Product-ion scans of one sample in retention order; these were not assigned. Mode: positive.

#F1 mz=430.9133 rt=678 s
S (above 25% of base peak): 158.964	226.951. M (5-25%): 251.134	260.092	262.150	263.170	290.246	331.179	363.200	375.124	428.246	429.172	429.285	429.338.

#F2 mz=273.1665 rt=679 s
S (above 25% of base peak): 91.053	105.070	107.087	122.061	135.115	159.113	183.123	200.139	207.803	258.181	271.149	273.163. M (5-25%): 102.092	164.108.

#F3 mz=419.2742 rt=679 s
S (above 25% of base peak): 137.062	191.064	293.155	322.231	416.416	417.171	417.209	417.288	417.424	419.271. M (5-25%): 158.957	249.188	262.079	333.225.

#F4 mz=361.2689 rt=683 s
S (above 25% of base peak): 90.974	111.043	123.000	135.121	137.094	158.962	226.950	235.124	240.100	248.171	277.187	305.166	317.170	341.170.

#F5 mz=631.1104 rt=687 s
S (above 25% of base peak): 226.951. M (5-25%): 158.963	161.108	359.325	362.929	362.938	375.293	473.433	503.440	526.488	541.531	629.437	629.476	629.540.

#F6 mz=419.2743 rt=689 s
S (above 25% of base peak): 419.274. M (5-25%): 114.978	123.040	135.043	171.109	194.059	252.128	263.173	347.186	363.179	402.227	402.275	417.249	417.295.

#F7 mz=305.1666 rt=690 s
S (above 25% of base peak): 113.061	137.093	173.133	197.115	210.122	219.861	229.853	236.108	259.126	263.247	289.148	303.188.

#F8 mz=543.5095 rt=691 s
S (above 25% of base peak): 541.497	543.514. M (5-25%): 117.044	133.991	195.096	277.150	289.248	291.154	392.391	475.349	483.387	484.470	512.330	541.438.

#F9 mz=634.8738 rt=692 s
S (above 25% of base peak): 226.953. M (5-25%): 158.963	227.953	305.214	351.709	362.928	362.982	631.359	631.478	631.494	631.581	632.398	632.475. W (below 5%): 150.932.

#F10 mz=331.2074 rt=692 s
S (above 25% of base peak): 308.145	331.207. M (5-25%): 108.085	123.120	132.908	155.073	177.093	183.020	184.117	229.103	240.288	273.174	275.135	329.168.

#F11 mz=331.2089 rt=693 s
S (above 25% of base peak): 331.210. M (5-25%): 147.000	153.093	182.072	184.095	188.149	197.076	200.193	228.145	233.117	239.152	241.274	261.921	307.780.

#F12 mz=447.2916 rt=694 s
S (above 25% of base peak): 178.991	445.362	447.292. M (5-25%): 73.101	90.973	207.132	223.127	250.113	259.032	333.283	359.254	391.247	445.246	445.285.

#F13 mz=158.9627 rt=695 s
S (above 25% of base peak): 131.071	144.073	145.078	146.085. M (5-25%): 103.995.

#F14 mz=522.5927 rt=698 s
S (above 25% of base peak): 520.585	522.596. M (5-25%): 46.050	103.957	125.025	252.882	339.108	349.196	365.312	481.254	506.532	519.299	519.327	520.321.

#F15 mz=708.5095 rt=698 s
S (above 25% of base peak): 111.070	277.162	292.155	495.297	551.331	575.417	607.393	608.401	663.463	664.455	704.514	705.513	705.526	706.535.

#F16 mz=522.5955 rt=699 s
S (above 25% of base peak): 522.596. M (5-25%): 519.316	520.341	520.580. W (below 5%): 179.073	195.105	318.895	324.949	337.197	371.251	373.175	389.181	397.169	520.671.

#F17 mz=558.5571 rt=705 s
S (above 25% of base peak): 558.558. M (5-25%): 161.022	216.940	226.950	231.098	281.175	298.111	316.168	445.096	501.265	555.459	556.330	556.448	556.588.

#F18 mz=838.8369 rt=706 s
S (above 25% of base peak): 226.951	294.937	362.926	430.914	498.902. M (5-25%): 63.977	189.094	331.194	500.960	505.304	566.389	569.002	613.690	634.889.

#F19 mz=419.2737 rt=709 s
S (above 25% of base peak): 373.251	417.254	419.271. M (5-25%): 153.085	179.150	212.097	216.921	225.109	303.124	322.166	349.185	371.255	375.291	417.436.

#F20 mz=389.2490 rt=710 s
S (above 25% of base peak): 389.253. M (5-25%): 125.020	137.129	151.108	166.089	223.852	245.146	249.111	317.134	329.187	336.413	341.209	382.194	387.241.

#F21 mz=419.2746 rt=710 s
S (above 25% of base peak): 417.304	419.273. M (5-25%): 48.986	115.096	151.108	165.169	226.957	237.156	275.151	289.139	291.248	359.247	360.213	417.253.

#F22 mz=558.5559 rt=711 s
S (above 25% of base peak): 558.561. M (5-25%): 117.091	132.988	137.098	158.965	216.925	226.954	250.164	275.128	293.135	345.169	391.350	473.289	555.481.

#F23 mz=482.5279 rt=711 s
S (above 25% of base peak): 258.275	480.543	480.548	482.530. M (5-25%): 123.047	170.190	180.987	254.242	279.237	280.123	281.003	414.270	417.274	464.406.

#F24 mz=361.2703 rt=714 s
S (above 25% of base peak): 158.963	361.269. M (5-25%): 149.058	158.098	176.157	190.987	209.075	211.153	227.033	268.328	271.149	275.198	359.182	359.207.

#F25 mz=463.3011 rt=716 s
S (above 25% of base peak): 461.283	461.354	463.297. M (5-25%): 95.087	132.980	207.965	217.126	251.095	251.125	253.100	376.217	377.148	418.302	460.779.

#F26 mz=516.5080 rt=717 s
S (above 25% of base peak): 161.098	169.940	175.968	209.073	226.953	254.165	286.315	317.174	419.303	459.412	460.351	514.294	514.342	514.537.

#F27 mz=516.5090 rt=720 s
S (above 25% of base peak): 107.964	149.129	161.090	174.934	179.129	227.078	247.131	265.159	277.180	283.174	318.177	407.240	513.258	513.399.

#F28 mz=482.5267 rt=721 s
S (above 25% of base peak): 464.525	480.509	480.550	482.528. M (5-25%): 109.101	130.156	163.146	226.955	228.228	246.100	254.281	293.183	324.378	480.366.

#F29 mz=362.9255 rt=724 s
S (above 25% of base peak): 158.963	226.952	303.149	361.223	361.271. M (5-25%): 73.980	90.998	195.097	277.187	293.177	301.222	360.248	361.171	361.187.

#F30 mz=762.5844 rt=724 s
S (above 25% of base peak): 226.948	523.600	650.458	762.589. M (5-25%): 158.963	200.951	382.226	422.874	460.217	522.597	524.607	538.337	555.836	759.577.

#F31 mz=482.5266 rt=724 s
S (above 25% of base peak): 240.276	254.287	464.500	464.527	480.518	482.526. M (5-25%): 126.036	162.062	177.129	242.292	258.279	301.129	338.206	347.197.

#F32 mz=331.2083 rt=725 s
S (above 25% of base peak): 331.205. M (5-25%): 91.058	105.065	119.006	126.859	147.036	161.102	193.075	237.939	240.266	241.279	244.088	257.190	329.227.

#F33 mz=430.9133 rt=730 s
S (above 25% of base peak): 158.964. M (5-25%): 111.080	150.095	163.033	226.946	295.124	313.236	323.188	336.253	371.193	371.296	373.241	387.291	429.301.

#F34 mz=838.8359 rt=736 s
S (above 25% of base peak): 226.950	362.923	430.909	498.902	522.587	566.895. M (5-25%): 101.057	158.965	294.928	608.559	634.873	834.603	835.615	836.647.

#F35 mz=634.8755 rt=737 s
S (above 25% of base peak): 226.949. M (5-25%): 158.959	205.122	227.951	250.977	294.938	296.184	362.920	378.195	394.252	473.305	514.284	522.550	540.252.

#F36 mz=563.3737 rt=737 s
S (above 25% of base peak): 158.963	226.950	563.377. M (5-25%): 235.132	282.311	283.303	284.910	286.286	312.190	427.376	560.513	561.340	561.412	561.443.

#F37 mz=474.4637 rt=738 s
S (above 25% of base peak): 109.108	153.018	163.083	172.114	173.127	177.043	202.989	226.948	275.137	378.280	403.286	444.269	472.331	474.459.

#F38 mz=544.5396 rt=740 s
S (above 25% of base peak): 102.102	172.112	178.128	223.094	223.129	237.108	291.146	343.232	349.193	416.143	499.456	500.404	502.446	541.296.

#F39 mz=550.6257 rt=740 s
S (above 25% of base peak): 254.285	268.297	464.511	465.517	492.550	548.345	550.623. M (5-25%): 153.085	226.252	282.316	391.195	419.324	520.582	547.454.

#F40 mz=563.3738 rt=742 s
S (above 25% of base peak): 226.949	563.367. M (5-25%): 114.094	158.962	165.088	282.318	337.255	518.549	560.465	561.283	561.356	561.410	561.526	561.856.

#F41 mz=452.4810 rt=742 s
S (above 25% of base peak): 452.478. M (5-25%): 200.196	228.229. W (below 5%): 226.249	254.279	256.260	284.296	326.342	389.272	436.492	449.283	450.280	450.405	450.473.

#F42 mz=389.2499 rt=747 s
S (above 25% of base peak): 389.249. M (5-25%): 95.085	125.054	133.959	188.977	233.122	238.124	254.074	273.099	303.145	321.109	332.181	347.192	387.229.

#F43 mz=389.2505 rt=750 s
S (above 25% of base peak): 389.250. M (5-25%): 133.102	188.159	207.095	219.132	237.143	243.068	253.112	269.144	309.174	354.748	356.399	387.221	387.264.

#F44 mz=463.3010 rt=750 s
S (above 25% of base peak): 461.278	461.355	463.300. M (5-25%): 95.011	100.113	158.963	175.108	177.092	206.122	319.231	337.164	403.207	445.291	461.322.

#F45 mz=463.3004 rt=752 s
S (above 25% of base peak): 463.300. M (5-25%): 111.078	155.106	159.115	193.086	247.108	258.136	279.195	333.183	363.168	389.252	397.295	461.214	461.277.

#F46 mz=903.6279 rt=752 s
S (above 25% of base peak): 226.949	241.100	362.159	362.931	420.904	430.912	498.901	522.604	523.585	634.883	834.634	900.680	900.759	903.627.

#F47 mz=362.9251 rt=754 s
S (above 25% of base peak): 158.960	226.948	361.152	361.198	361.229	361.267. M (5-25%): 47.981	103.009	208.837	231.845	305.134	305.222	307.266	325.770.

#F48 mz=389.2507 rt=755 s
S (above 25% of base peak): 389.250. M (5-25%): 133.099	179.110	182.058	184.981	233.080	319.218	331.149	331.190	333.227	349.235	352.752	374.271	387.238.

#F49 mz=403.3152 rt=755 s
S (above 25% of base peak): 116.052	129.986	153.053	163.074	167.071	255.157	262.172	295.117	299.087	303.183	317.207	401.257	401.302	403.318.

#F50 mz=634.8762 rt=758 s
S (above 25% of base peak): 226.951. M (5-25%): 158.962	227.956	262.080	294.937	362.930	423.282	429.229	431.322	631.560. W (below 5%): 223.093	361.287	363.935	487.399.

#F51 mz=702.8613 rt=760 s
S (above 25% of base peak): 226.952	362.924	430.913. M (5-25%): 294.939	299.161	363.928	498.903	541.604	566.886	566.922	699.490	699.521	700.468	700.534.

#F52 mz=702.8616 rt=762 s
S (above 25% of base peak): 226.951. M (5-25%): 158.963	227.950	228.956	294.934	335.135	361.169	362.925	363.924	430.919	699.569	699.634	700.527	700.580.

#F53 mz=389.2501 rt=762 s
S (above 25% of base peak): 331.187	387.237	389.250. M (5-25%): 136.109	188.977	206.980	283.178	299.132	319.155	329.182	333.279	335.186	344.199	387.262.

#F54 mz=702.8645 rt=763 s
S (above 25% of base peak): 226.949	430.908. M (5-25%): 158.961	294.937	352.900	357.168	362.925	498.900	503.303	535.374	699.564	699.586	700.141	700.659.

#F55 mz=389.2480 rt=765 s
S (above 25% of base peak): 387.218	389.249. M (5-25%): 149.023	150.129	179.070	188.981	234.107	255.151	275.161	284.705	314.187	331.115	387.271	387.305.

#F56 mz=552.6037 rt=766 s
S (above 25% of base peak): 121.064	226.957	254.285	255.286	282.312	283.315	296.350	309.133	492.550	493.551	506.561	520.558	549.309	550.628.

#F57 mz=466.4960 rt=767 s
S (above 25% of base peak): 466.498. M (5-25%): 109.101	123.126	183.024	241.102	295.146	306.138	359.254	390.715	407.231	422.256	463.294	463.308	463.380.

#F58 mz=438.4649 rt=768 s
S (above 25% of base peak): 149.137	165.082	167.075	177.161	179.157	186.182	209.123	318.165	319.231	320.238	337.165	377.304	436.281	438.465.

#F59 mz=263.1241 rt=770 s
S (above 25% of base peak): 103.050	132.986	134.097	151.855	183.831	187.876	190.986	219.856	224.141	229.850	246.119	248.131. M (5-25%): 116.113	239.834.

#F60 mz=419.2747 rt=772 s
S (above 25% of base peak): 293.130	294.139	417.196	417.258	417.293	419.273. M (5-25%): 164.047	207.137	216.924	277.137	361.236	361.289	374.240	401.225.

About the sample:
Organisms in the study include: Acropora, Porites
Instrument: maXis
This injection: extract: 70% methanol; transect sample: B; setting: Flint island; material: coral or algae tissue disc; method: maXis qTOF positive mode
Dataset: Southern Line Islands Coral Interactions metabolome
